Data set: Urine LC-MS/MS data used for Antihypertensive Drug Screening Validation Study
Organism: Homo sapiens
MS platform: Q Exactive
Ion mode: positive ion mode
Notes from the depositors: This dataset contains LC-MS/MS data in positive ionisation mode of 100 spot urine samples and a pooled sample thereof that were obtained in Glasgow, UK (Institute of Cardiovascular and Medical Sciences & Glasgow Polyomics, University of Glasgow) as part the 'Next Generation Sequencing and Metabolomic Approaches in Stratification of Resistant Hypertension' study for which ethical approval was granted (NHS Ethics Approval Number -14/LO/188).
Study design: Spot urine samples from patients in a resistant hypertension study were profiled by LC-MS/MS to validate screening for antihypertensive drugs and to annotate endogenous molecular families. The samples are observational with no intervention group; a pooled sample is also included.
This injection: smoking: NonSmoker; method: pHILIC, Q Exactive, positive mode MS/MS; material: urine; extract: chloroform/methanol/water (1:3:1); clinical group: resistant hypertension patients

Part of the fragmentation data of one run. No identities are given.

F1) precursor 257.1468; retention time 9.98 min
strong (>30%): 140.068
medium (5-30%): 74.096 212.096
weak (<5%): 58.066 72.081 90.091 108.044 114.089 123.011 257.149

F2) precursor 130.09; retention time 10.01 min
strong (>30%): 84.081 130.086
medium (5-30%): 57.070 74.096
weak (<5%): 84.044

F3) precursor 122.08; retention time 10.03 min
strong (>30%): 61.040 62.037 62.043
medium (5-30%): 58.066

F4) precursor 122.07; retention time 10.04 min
strong (>30%): 61.040 62.037 62.043
medium (5-30%): 58.065

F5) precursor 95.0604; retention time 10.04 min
strong (>30%): 53.998 54.034 95.060
medium (5-30%): 68.050
weak (<5%): 57.065 69.031 71.998

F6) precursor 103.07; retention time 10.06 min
strong (>30%): 61.040 62.043
medium (5-30%): 62.037
weak (<5%): 74.096

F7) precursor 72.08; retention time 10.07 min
strong (>30%): 72.081
medium (5-30%): 55.055 57.057
weak (<5%): 54.403 54.987 55.251 64.935 65.421

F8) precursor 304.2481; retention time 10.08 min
strong (>30%): 69.070 111.116
medium (5-30%): 53.002 55.054 199.169
weak (<5%): 57.070 71.049 83.085 85.029 86.096 91.002 149.928

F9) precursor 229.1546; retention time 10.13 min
strong (>30%): 70.065 229.153
medium (5-30%): 58.065 60.081 96.081 114.055 142.087
weak (<5%): 59.073 68.050 98.060 114.091 124.076

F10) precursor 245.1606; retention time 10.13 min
strong (>30%): 70.065 71.060 245.160
medium (5-30%): 71.050 72.081 112.076 115.087 116.070 157.097 158.082 175.107 214.119
weak (<5%): 56.050 57.045 60.045 74.023 88.076 88.087 111.092 114.091 139.086 158.129 172.107 203.149 233.928

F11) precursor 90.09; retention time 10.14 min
strong (>30%): 72.081 90.091
medium (5-30%): 70.065
weak (<5%): 56.050 57.057

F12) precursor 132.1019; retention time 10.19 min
strong (>30%): 87.044 114.091 132.102
medium (5-30%): 69.033 86.096
weak (<5%): 58.065 71.049 102.853
